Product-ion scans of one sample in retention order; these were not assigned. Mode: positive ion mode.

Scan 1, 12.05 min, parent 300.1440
80.9682 (30), 166.9725 (17), 171.2132 (7), 182.1198 (14), 196.1857 (8), 206.1121 (18), 225.9611 (9), 232.2496 (11), 240.1681 (36), 241.2583 (8), 256.2394 (10), 257.1411 (11), 262.0670 (14), 270.0461 (22), 271.1048 (13), 281.3105 (14), 282.1303 (100), 283.0798 (98)

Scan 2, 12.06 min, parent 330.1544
121.0568 (4), 130.1469 (3), 145.1246 (22), 170.9411 (3), 186.0826 (100), 207.1937 (7), 237.2801 (4), 238.2989 (6), 255.2575 (5), 258.1264 (20), 261.2682 (6), 262.1172 (4), 268.3246 (8), 270.2820 (28), 311.2301 (4), 312.2468 (33), 313.0341 (8), 321.7140 (3)

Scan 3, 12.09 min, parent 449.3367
141.0666 (23), 150.1363 (10), 290.2928 (39), 291.1969 (42), 308.3079 (11), 331.1266 (12), 333.3295 (15), 365.0073 (11), 381.0803 (8), 385.0844 (7), 389.3294 (42), 391.1294 (27), 392.1293 (15), 413.0784 (15), 431.4766 (100), 433.0938 (8), 438.5244 (17), 440.4926 (23)

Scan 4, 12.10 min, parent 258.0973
76.1032 (10), 93.1146 (8), 106.0313 (8), 125.1221 (11), 135.0968 (5), 157.2012 (9), 160.1527 (8), 168.0258 (25), 183.1284 (12), 186.0383 (18), 187.0507 (9), 198.1895 (33), 198.8481 (6), 201.1910 (6), 212.0316 (23), 222.9693 (11), 229.1958 (14), 240.2652 (100)

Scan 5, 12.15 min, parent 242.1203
108.1068 (4), 124.0985 (5), 153.0318 (6), 156.1522 (5), 165.1742 (11), 181.1363 (11), 182.0605 (62), 183.2242 (5), 184.1710 (14), 188.1869 (4), 196.2103 (6), 198.0122 (4), 200.1350 (67), 200.9100 (7), 202.2570 (9), 208.2225 (5), 224.1393 (100), 225.2123 (21)

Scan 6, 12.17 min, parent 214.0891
57.9332 (16), 83.0755 (8), 88.1096 (30), 101.0986 (20), 112.1242 (7), 122.1399 (8), 138.1210 (7), 142.1558 (20), 145.1844 (13), 153.1848 (42), 158.0500 (47), 168.1867 (53), 171.1565 (11), 173.0166 (9), 178.1598 (10), 179.2056 (8), 186.2051 (15), 196.1572 (100)

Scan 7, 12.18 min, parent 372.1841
129.0692 (44), 130.1333 (22), 147.1665 (31), 186.0544 (100), 187.1743 (23), 241.1747 (20), 242.2019 (31), 256.8905 (33), 259.2410 (37), 260.1710 (69), 269.3037 (23), 283.3490 (34), 311.3893 (21), 312.2474 (19), 353.3925 (35), 354.3640 (73), 355.2858 (69), 356.1425 (33)

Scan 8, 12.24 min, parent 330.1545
97.1143 (5), 101.0292 (5), 145.1141 (41), 182.9739 (8), 186.1313 (100), 207.2104 (10), 229.9911 (5), 237.2638 (10), 254.2042 (6), 255.2556 (15), 256.3170 (5), 258.1123 (23), 268.3358 (36), 270.1588 (46), 272.2827 (11), 311.3836 (21), 312.2385 (19), 313.1007 (32)

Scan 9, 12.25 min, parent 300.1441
136.0613 (5), 168.0310 (16), 183.1567 (8), 190.0041 (10), 199.9876 (18), 206.1526 (15), 207.2466 (8), 208.1863 (18), 215.0811 (5), 217.9127 (8), 223.0499 (17), 226.1150 (26), 232.0443 (9), 234.0799 (8), 255.2255 (14), 268.1448 (13), 282.1259 (69), 283.3181 (100)

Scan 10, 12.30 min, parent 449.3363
141.1115 (49), 149.0709 (11), 289.3257 (21), 290.2163 (46), 291.0231 (27), 308.1082 (17), 309.1643 (17), 319.1421 (14), 346.8340 (11), 389.3147 (11), 390.9694 (20), 392.1231 (20), 407.1972 (12), 411.0573 (13), 413.0612 (21), 431.2229 (100), 432.1675 (27), 440.2642 (22)

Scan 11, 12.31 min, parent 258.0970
83.0615 (9), 93.1221 (6), 96.0759 (23), 97.0986 (41), 106.1052 (7), 115.1057 (8), 118.1451 (29), 146.0496 (15), 148.0181 (8), 160.1146 (26), 184.1088 (14), 186.1763 (25), 197.0819 (9), 199.1167 (16), 201.1046 (13), 219.9092 (14), 241.2412 (100)

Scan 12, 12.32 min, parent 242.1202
106.0819 (3), 113.1413 (2), 124.1104 (3), 154.1489 (7), 156.0322 (4), 163.2112 (12), 169.1995 (4), 182.0204 (100), 183.0541 (34), 184.1194 (4), 196.0417 (5), 200.1222 (26), 200.8065 (2), 206.2206 (8), 207.1979 (23), 214.1228 (20), 224.1196 (72), 225.2238 (57)

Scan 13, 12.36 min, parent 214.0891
89.1142 (6), 99.0947 (15), 101.1391 (7), 114.1189 (9), 123.0108 (14), 135.1714 (30), 138.1396 (9), 143.0475 (10), 153.0348 (29), 157.1319 (16), 157.9323 (48), 161.1842 (8), 170.1244 (26), 171.0257 (10), 177.2005 (28), 186.1302 (40), 196.2226 (100)

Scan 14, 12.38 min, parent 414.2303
171.0052 (2), 189.0158 (4), 301.1408 (15), 302.1442 (2), 414.2314 (100)

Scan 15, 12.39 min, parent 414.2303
171.0558 (6), 189.1093 (3), 301.0826 (100), 302.1333 (33), 328.8480 (5), 355.9424 (4), 357.2019 (18), 378.1245 (3), 396.2747 (13), 397.3017 (12), 405.9880 (6)

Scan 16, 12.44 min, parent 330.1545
122.1654 (4), 145.1918 (22), 157.1908 (7), 185.9882 (100), 187.0217 (4), 207.1923 (13), 215.2110 (8), 222.0843 (7), 227.1103 (5), 229.0073 (5), 255.2406 (4), 258.1239 (17), 268.2885 (16), 269.3044 (4), 270.2407 (28), 273.0543 (5), 311.2572 (18), 312.2522 (17)

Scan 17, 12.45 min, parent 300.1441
93.0814 (4), 132.0402 (4), 143.0827 (5), 168.0556 (12), 170.0750 (9), 211.9875 (8), 212.8775 (7), 226.2309 (11), 240.1729 (24), 242.2046 (9), 243.1989 (16), 247.2649 (4), 255.7592 (6), 265.2143 (12), 266.2532 (20), 270.9265 (11), 282.1652 (66), 283.1134 (100)

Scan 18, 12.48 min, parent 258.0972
90.0053 (17), 97.0977 (8), 150.0264 (7), 179.0117 (8), 180.1282 (7), 183.0992 (15), 183.7870 (7), 186.0334 (10), 187.0676 (13), 198.1199 (30), 198.9553 (8), 200.0706 (10), 201.1207 (24), 222.1031 (13), 228.1337 (11), 230.0205 (24), 240.1396 (91), 241.0896 (100)

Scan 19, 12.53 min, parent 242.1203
57.9074 (4), 88.0865 (5), 123.0547 (3), 138.1838 (12), 141.1687 (7), 155.1273 (20), 164.9452 (5), 168.0006 (6), 174.2034 (11), 181.2122 (9), 182.0525 (73), 183.0975 (53), 196.2131 (12), 200.0813 (31), 206.0601 (10), 214.1057 (10), 224.2297 (100), 225.1605 (9)

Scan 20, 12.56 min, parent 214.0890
57.9501 (5), 95.0885 (27), 99.0883 (22), 136.0772 (8), 140.0344 (7), 147.1794 (6), 153.9274 (19), 157.0891 (8), 157.9276 (27), 161.2015 (34), 167.1114 (6), 172.1994 (40), 178.1368 (11), 184.1848 (17), 186.0234 (6), 195.1162 (8), 196.2387 (100), 197.1118 (5)

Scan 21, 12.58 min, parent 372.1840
106.0395 (20), 129.1693 (29), 186.0063 (100), 187.1291 (21), 242.2904 (22), 254.9503 (22), 256.8511 (22), 259.2102 (35), 260.1530 (54), 269.2451 (20), 283.2542 (33), 304.0391 (18), 311.3540 (19), 312.2813 (18), 353.2994 (28), 354.2485 (71), 355.1955 (99), 356.1225 (35)

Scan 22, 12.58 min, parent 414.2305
171.0051 (2), 189.0156 (4), 301.1408 (14), 302.1442 (2), 414.2314 (100)

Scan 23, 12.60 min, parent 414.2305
171.0393 (5), 301.0969 (100), 302.1030 (24), 328.8754 (3), 354.3257 (5), 356.3521 (3), 357.1501 (31), 370.0957 (5), 378.7640 (4), 395.2691 (8), 396.2812 (16), 397.2541 (19), 406.2435 (3)

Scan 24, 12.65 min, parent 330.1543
145.1041 (34), 186.0161 (100), 187.1699 (13), 207.1546 (11), 216.1782 (4), 258.1282 (29), 267.3024 (4), 268.3264 (18), 269.3398 (14), 270.3030 (44), 271.1843 (6), 272.2330 (7), 286.2819 (8), 289.0793 (8), 294.0636 (9), 311.3524 (16), 312.2342 (38), 313.1536 (4)

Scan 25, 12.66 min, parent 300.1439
106.0881 (11), 113.0083 (4), 125.1250 (5), 143.9686 (5), 170.9939 (3), 182.0251 (7), 199.1951 (9), 239.9238 (31), 241.9588 (8), 243.2140 (10), 244.2939 (27), 254.1201 (5), 255.1417 (26), 265.1924 (13), 281.9482 (48), 283.1776 (100)

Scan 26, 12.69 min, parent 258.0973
88.0947 (4), 104.1157 (10), 112.0938 (5), 129.1118 (8), 143.1174 (4), 161.1555 (14), 168.1778 (4), 170.2169 (18), 185.9912 (9), 197.2075 (9), 198.0380 (28), 199.0889 (12), 220.1723 (6), 222.0135 (7), 226.0694 (30), 240.2050 (64), 241.1611 (100), 249.1722 (9)

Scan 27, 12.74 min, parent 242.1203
121.1515 (10), 124.8742 (11), 152.1889 (8), 156.1309 (19), 168.0818 (10), 169.1120 (16), 171.1478 (9), 182.0808 (100), 183.1114 (68), 197.1070 (12), 200.1864 (15), 204.0569 (8), 205.2507 (12), 207.1581 (15), 214.1024 (20), 222.9602 (6), 224.2422 (64), 225.0931 (12)

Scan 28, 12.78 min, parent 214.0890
71.0968 (5), 107.0547 (9), 111.0698 (17), 123.0298 (12), 128.1694 (31), 132.0478 (14), 136.1100 (8), 140.9835 (10), 155.1589 (7), 156.9698 (27), 158.0051 (62), 170.0361 (23), 171.2056 (7), 178.2203 (14), 179.1200 (38), 186.1257 (28), 196.2118 (87), 197.1324 (100)

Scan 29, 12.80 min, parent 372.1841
186.0740 (10), 187.1189 (3), 256.8985 (3), 260.2555 (2), 269.1834 (3), 283.2350 (6), 300.0802 (2), 312.3727 (2), 313.9827 (4), 315.2526 (2), 328.1732 (3), 329.3139 (2), 337.0891 (2), 353.3823 (5), 354.3416 (11), 355.2322 (5), 356.0014 (3), 372.1793 (100)

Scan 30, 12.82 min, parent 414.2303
171.0050 (1), 189.0158 (3), 301.1407 (13), 302.1442 (2), 414.2312 (100)

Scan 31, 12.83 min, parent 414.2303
170.9930 (2), 189.0449 (2), 301.1153 (48), 302.1720 (8), 329.0460 (3), 346.2106 (1), 354.1154 (3), 355.9863 (2), 357.1032 (14), 370.3618 (1), 384.7038 (1), 395.3188 (5), 396.3560 (8), 397.2489 (8), 405.1909 (2), 414.2265 (100)

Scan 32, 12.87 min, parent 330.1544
145.0898 (36), 186.1115 (100), 207.0806 (20), 226.9710 (7), 237.2664 (11), 240.2761 (4), 247.2507 (4), 255.2122 (11), 256.2845 (15), 258.1250 (32), 269.2402 (10), 270.2113 (46), 273.2062 (10), 295.3191 (4), 311.2491 (26), 312.2544 (24), 313.0587 (14), 316.3529 (7)

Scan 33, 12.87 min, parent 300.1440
98.9875 (3), 106.0712 (11), 151.1099 (3), 214.7710 (4), 228.0707 (5), 242.2785 (15), 256.3091 (10), 258.2733 (7), 272.2948 (4), 282.1903 (56), 283.2896 (100)

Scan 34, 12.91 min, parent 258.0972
82.1128 (14), 90.0220 (36), 109.0373 (29), 113.1274 (17), 183.1880 (38), 186.0605 (37), 190.1770 (43), 198.0039 (21), 201.0548 (51), 210.8600 (15), 215.1019 (21), 216.9953 (22), 222.0939 (16), 228.1364 (41), 230.1703 (17), 239.1033 (21), 240.2222 (88), 241.0773 (100)

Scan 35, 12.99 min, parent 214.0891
107.1465 (17), 113.0194 (12), 126.0710 (5), 135.0550 (20), 153.1472 (10), 154.0076 (52), 155.0907 (10), 158.1195 (15), 167.2121 (33), 173.2183 (9), 178.1304 (9), 195.1725 (27), 196.0883 (84), 197.2011 (100)

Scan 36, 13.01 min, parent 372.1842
129.1537 (19), 186.0491 (74), 187.1954 (41), 255.0583 (25), 259.1998 (31), 260.2645 (35), 267.2122 (21), 269.3137 (50), 283.2945 (61), 300.2454 (25), 314.1495 (49), 314.9388 (19), 327.0829 (17), 336.0869 (22), 341.6901 (17), 353.7949 (52), 354.4397 (100), 363.2590 (18)

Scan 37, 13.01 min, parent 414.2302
171.0053 (1), 189.0159 (3), 301.1409 (13), 302.1442 (2), 414.2315 (100)

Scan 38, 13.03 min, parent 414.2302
171.1000 (6), 189.0671 (7), 229.0456 (3), 282.2215 (4), 301.1006 (100), 302.1069 (22), 312.8464 (3), 329.1852 (3), 353.2585 (4), 354.3237 (6), 356.1784 (6), 357.1915 (24), 371.2405 (3), 378.1938 (4), 395.3513 (11), 396.3202 (19), 397.3240 (14), 406.0959 (4)

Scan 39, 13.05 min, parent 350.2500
115.0597 (4), 143.0750 (6), 144.1006 (5), 171.1039 (100), 218.1258 (100), 332.2284 (4)

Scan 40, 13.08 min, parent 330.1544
73.0238 (9), 145.1156 (21), 186.0760 (100), 187.2255 (4), 207.0092 (19), 212.1618 (6), 228.1809 (5), 238.3004 (11), 244.1659 (6), 255.2850 (11), 258.1638 (19), 268.2685 (20), 269.3016 (7), 270.2957 (32), 273.0473 (6), 311.3683 (16), 312.1693 (32), 313.2456 (24)

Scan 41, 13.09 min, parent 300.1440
93.0284 (4), 105.9965 (34), 115.1498 (3), 151.1623 (4), 156.9306 (6), 163.1745 (4), 164.0076 (10), 168.0456 (8), 181.1609 (6), 199.1739 (14), 239.1548 (5), 240.1324 (6), 243.0163 (6), 245.3040 (3), 254.3077 (5), 265.2951 (28), 282.1121 (100), 283.2421 (77)

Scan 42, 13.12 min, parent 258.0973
90.0393 (22), 93.0934 (17), 139.9617 (29), 145.0779 (15), 159.1796 (13), 183.2357 (41), 184.0632 (26), 186.0728 (44), 187.1633 (20), 200.1646 (32), 201.1734 (14), 205.1552 (27), 211.8914 (28), 220.0769 (18), 222.2414 (15), 239.2033 (48), 240.2647 (98), 241.1609 (100)

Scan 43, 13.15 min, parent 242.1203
83.9471 (3), 87.0624 (4), 101.1007 (12), 151.1194 (2), 155.9074 (6), 165.0839 (15), 168.1952 (3), 181.1653 (4), 182.0771 (100), 183.1616 (10), 196.1770 (6), 197.1441 (2), 198.0953 (10), 200.1063 (40), 214.2271 (12), 224.2067 (75), 225.1408 (27), 233.0019 (10)

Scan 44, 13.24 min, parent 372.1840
128.9997 (15), 147.0710 (23), 159.1827 (21), 186.0875 (91), 187.1565 (41), 247.1175 (19), 260.2209 (41), 283.2687 (40), 300.1516 (24), 303.9362 (21), 312.1546 (31), 314.2471 (16), 328.2129 (16), 330.0419 (16), 336.0111 (21), 354.3520 (100), 355.3657 (61), 356.2554 (43)

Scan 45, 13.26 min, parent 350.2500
86.1013 (3), 115.0299 (4), 143.0562 (6), 144.0796 (6), 171.0756 (100), 218.1369 (98), 332.2352 (5)

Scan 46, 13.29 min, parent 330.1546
73.0139 (9), 145.1558 (19), 185.9994 (100), 207.1128 (21), 230.2889 (4), 238.2426 (5), 251.1492 (4), 256.3022 (4), 258.1346 (20), 262.1519 (5), 265.1887 (4), 268.1433 (19), 269.1367 (10), 270.2197 (23), 272.0276 (4), 311.2670 (19), 312.2439 (21), 313.2373 (15)

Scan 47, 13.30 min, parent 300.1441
119.1008 (4), 127.1585 (19), 140.0312 (10), 155.1698 (4), 159.0740 (11), 168.0770 (4), 170.0757 (5), 197.0172 (11), 225.1676 (4), 226.0879 (5), 239.2983 (8), 240.2357 (15), 242.0487 (7), 243.2523 (9), 247.0507 (4), 278.1603 (14), 282.2636 (49), 283.1784 (100)

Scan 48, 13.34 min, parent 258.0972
83.0186 (6), 93.0915 (5), 102.0597 (8), 110.0892 (7), 126.1266 (5), 137.1805 (23), 163.9013 (5), 169.1763 (18), 171.1719 (4), 176.2284 (17), 183.1921 (3), 198.0988 (49), 216.2338 (8), 220.2665 (39), 222.1617 (13), 239.0865 (19), 240.0995 (40), 241.1945 (100)

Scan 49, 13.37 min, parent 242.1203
96.0684 (4), 114.1011 (15), 116.1152 (2), 135.0148 (5), 154.0153 (5), 165.0921 (9), 168.2187 (2), 178.1696 (2), 182.0213 (100), 183.1758 (33), 185.8492 (5), 196.2061 (13), 200.2030 (22), 201.0294 (3), 213.2128 (13), 214.1584 (3), 224.0438 (42), 225.0173 (15)

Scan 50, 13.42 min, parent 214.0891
97.1304 (6), 124.9798 (36), 144.1855 (21), 153.1774 (25), 155.1992 (19), 156.1210 (10), 157.1010 (11), 158.0752 (33), 169.1728 (23), 178.0093 (15), 196.2383 (100), 197.1859 (48)

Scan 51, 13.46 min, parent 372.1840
129.1511 (36), 147.0143 (19), 186.0995 (100), 187.1976 (43), 242.2571 (31), 256.8661 (42), 259.2148 (35), 260.1615 (31), 283.2791 (36), 300.1444 (23), 311.3802 (35), 312.1956 (19), 314.3922 (20), 315.2098 (16), 353.3189 (28), 354.3051 (82), 355.2921 (91), 362.8815 (39)

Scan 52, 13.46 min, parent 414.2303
171.0052 (2), 189.0157 (3), 301.1407 (13), 302.1443 (2), 414.2314 (100)

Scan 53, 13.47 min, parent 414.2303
171.0797 (7), 189.0232 (5), 282.1243 (3), 301.0683 (100), 302.1297 (16), 313.2498 (3), 337.2036 (3), 342.6665 (3), 354.3070 (5), 356.2888 (3), 357.1037 (24), 372.1891 (4), 378.1086 (3), 395.3625 (12), 396.2403 (13), 397.2271 (20), 405.9178 (7), 407.3636 (3)

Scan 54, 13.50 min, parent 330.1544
73.0598 (5), 145.1530 (21), 186.1011 (100), 187.0323 (6), 207.1280 (14), 211.1245 (3), 227.2293 (6), 238.2415 (15), 244.9619 (5), 255.3076 (17), 256.3214 (10), 258.2281 (28), 268.2494 (22), 270.3162 (26), 272.1061 (9), 273.1212 (5), 312.3471 (23), 313.0887 (27)

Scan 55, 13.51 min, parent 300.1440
93.0191 (5), 106.0243 (12), 122.0511 (5), 199.0450 (12), 201.2138 (11), 203.2605 (9), 226.2208 (4), 232.0654 (18), 240.1505 (5), 240.9445 (6), 264.8069 (18), 272.1930 (4), 282.3080 (52), 283.1584 (100), 283.9008 (4), 288.8068 (7)

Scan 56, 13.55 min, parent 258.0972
58.9187 (18), 84.0920 (20), 89.1210 (23), 104.1270 (13), 124.0948 (13), 140.9944 (26), 155.1308 (22), 162.0627 (10), 167.9963 (22), 186.1794 (38), 200.0429 (7), 200.8058 (41), 216.0165 (12), 221.2443 (14), 222.2035 (8), 239.2067 (17), 241.0984 (100), 243.2074 (13)

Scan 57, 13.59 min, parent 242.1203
101.1326 (3), 111.0333 (3), 153.0168 (5), 156.1610 (9), 165.1498 (14), 167.1122 (4), 170.1857 (3), 182.0211 (100), 183.0094 (47), 183.9414 (4), 188.1856 (7), 197.2230 (5), 200.1747 (40), 206.1736 (5), 210.1124 (6), 223.2489 (6), 224.2621 (66), 225.0484 (3)

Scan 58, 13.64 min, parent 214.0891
68.9195 (4), 114.0698 (5), 121.0897 (10), 140.0711 (6), 141.1698 (7), 153.8177 (3), 157.0966 (15), 158.1478 (18), 169.1495 (18), 171.0535 (5), 172.2073 (12), 173.1125 (19), 195.2009 (5), 196.1744 (100), 196.9994 (8)

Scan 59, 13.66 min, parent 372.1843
186.0637 (100), 187.1258 (21), 226.8623 (16), 256.8052 (26), 260.2867 (52), 268.2704 (21), 269.2527 (31), 283.2957 (19), 284.0882 (16), 310.0395 (24), 312.1942 (33), 329.2516 (24), 336.1061 (17), 344.1966 (16), 353.4010 (38), 354.2997 (86), 355.1561 (82), 356.0961 (68)

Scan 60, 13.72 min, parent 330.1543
130.0382 (4), 145.1263 (33), 170.9422 (3), 183.1899 (4), 186.0727 (100), 207.1702 (30), 213.2682 (4), 219.2102 (8), 237.1551 (7), 256.2316 (8), 258.0749 (19), 268.3086 (11), 269.2269 (5), 272.2836 (8), 286.2052 (4), 311.3215 (24), 312.3538 (13), 313.1851 (15)

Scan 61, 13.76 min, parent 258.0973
109.1213 (19), 129.0229 (7), 138.1449 (9), 144.1852 (8), 148.9994 (13), 151.0827 (22), 166.9988 (9), 168.0822 (15), 183.2216 (26), 198.0897 (20), 199.9576 (31), 210.1151 (21), 212.0489 (11), 222.1162 (26), 224.8617 (8), 240.1031 (100), 241.1038 (97), 241.7403 (12)

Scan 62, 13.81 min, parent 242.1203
121.0744 (4), 124.0805 (2), 143.0924 (2), 157.0320 (4), 164.9657 (16), 182.0427 (100), 183.1836 (35), 196.1889 (13), 197.1400 (2), 200.2042 (7), 203.1878 (4), 212.0836 (5), 214.1094 (4), 224.0849 (39), 225.1746 (26), 226.0815 (2)

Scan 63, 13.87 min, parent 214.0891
59.0187 (10), 85.8959 (15), 110.9707 (20), 116.1055 (28), 125.1653 (24), 136.1612 (8), 138.1032 (15), 153.0499 (10), 155.1476 (8), 157.1833 (23), 158.0987 (25), 173.0085 (15), 186.1634 (13), 195.2058 (26), 196.1126 (87), 197.1066 (100)

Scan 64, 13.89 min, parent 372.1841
129.0192 (18), 147.1682 (8), 159.1288 (15), 186.0607 (58), 187.1588 (13), 253.8490 (8), 254.9930 (10), 256.9901 (12), 259.1996 (9), 260.1970 (9), 283.2989 (16), 299.9087 (15), 314.1480 (10), 327.0170 (7), 337.3700 (10), 354.1839 (49), 355.4236 (52), 356.0995 (100)

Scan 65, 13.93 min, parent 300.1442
106.1364 (16), 112.0942 (4), 168.1549 (3), 195.1209 (15), 213.2298 (21), 226.2415 (30), 240.0186 (12), 264.2096 (9), 265.0395 (24), 282.2322 (100), 283.2318 (77)

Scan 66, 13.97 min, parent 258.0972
89.1041 (19), 140.8794 (13), 156.0580 (32), 168.1225 (31), 181.0243 (17), 185.1268 (19), 187.2256 (17), 198.1528 (32), 199.0711 (39), 200.2515 (26), 212.0630 (13), 220.1336 (27), 223.0854 (13), 230.2268 (31), 239.2041 (92), 240.2547 (100), 241.2397 (80), 241.9412 (26)

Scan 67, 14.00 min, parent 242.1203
72.0263 (4), 106.1084 (6), 122.9295 (5), 129.0647 (4), 150.1933 (4), 165.1483 (10), 170.1725 (5), 182.0555 (100), 183.1190 (27), 184.1951 (19), 196.1775 (40), 197.0193 (17), 200.1280 (34), 204.1067 (14), 211.9586 (4), 223.1220 (13), 224.2516 (39), 225.2072 (22)

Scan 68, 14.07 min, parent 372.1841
129.0431 (15), 147.1254 (13), 158.9872 (16), 185.9837 (78), 187.2279 (17), 254.7996 (11), 260.1570 (25), 269.2643 (31), 283.2788 (19), 287.0561 (10), 312.1279 (24), 314.0279 (17), 330.0489 (12), 336.1144 (19), 354.1331 (100), 355.1271 (81), 356.0639 (29), 363.3410 (21)

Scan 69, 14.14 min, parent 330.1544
97.0700 (4), 130.1129 (4), 145.1124 (30), 148.1854 (3), 149.1075 (4), 169.1142 (3), 171.0360 (3), 186.0584 (100), 202.1296 (4), 256.2403 (3), 258.0770 (18), 268.3144 (19), 269.3191 (12), 270.3181 (12), 272.2600 (3), 295.1981 (3), 312.2975 (25), 313.2126 (8)

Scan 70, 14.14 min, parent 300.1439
106.0274 (18), 117.0261 (7), 122.8951 (4), 167.1662 (10), 177.1328 (4), 192.1557 (3), 199.1008 (31), 200.1949 (9), 207.2666 (13), 209.9367 (7), 225.2782 (12), 258.9445 (5), 263.9891 (8), 265.2788 (7), 282.2522 (78), 283.2765 (100)

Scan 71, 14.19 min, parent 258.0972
106.1073 (15), 114.0349 (6), 157.1789 (7), 159.9967 (8), 183.1194 (16), 185.9704 (13), 190.2191 (6), 198.1269 (33), 198.9800 (17), 200.0908 (6), 215.2024 (11), 215.9256 (10), 222.2691 (18), 224.1911 (14), 239.2799 (18), 240.1474 (29), 241.2369 (90), 258.0935 (100)

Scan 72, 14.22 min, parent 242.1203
85.1143 (3), 106.0929 (24), 139.0055 (7), 142.1232 (8), 143.1725 (8), 165.0130 (11), 178.0770 (7), 181.1916 (8), 183.1254 (40), 184.1924 (5), 196.1304 (7), 197.1324 (11), 200.1483 (49), 206.0993 (11), 209.1632 (11), 210.0442 (5), 224.2427 (100), 225.2026 (30)

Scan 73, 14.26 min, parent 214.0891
59.8895 (12), 115.0994 (10), 121.0385 (47), 137.1838 (15), 138.0527 (23), 154.0694 (12), 155.1089 (8), 158.0642 (71), 161.0853 (17), 167.1537 (8), 172.8886 (19), 177.9802 (38), 182.1584 (26), 184.1070 (16), 185.1880 (29), 195.0919 (27), 196.2169 (72), 197.1407 (100)

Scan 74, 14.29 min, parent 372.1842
186.0449 (59), 187.2034 (47), 254.2830 (11), 256.9547 (17), 283.2702 (45), 295.1860 (18), 300.1639 (30), 304.1783 (18), 311.2694 (14), 312.1576 (36), 313.1952 (18), 314.2177 (31), 315.0007 (12), 327.2582 (16), 353.2997 (21), 354.2968 (100), 355.3332 (80), 356.0296 (31)

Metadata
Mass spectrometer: LTQ Velos ETD
Method: lipidomics LC-MS/MS positive mode
Run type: blank
Dataset: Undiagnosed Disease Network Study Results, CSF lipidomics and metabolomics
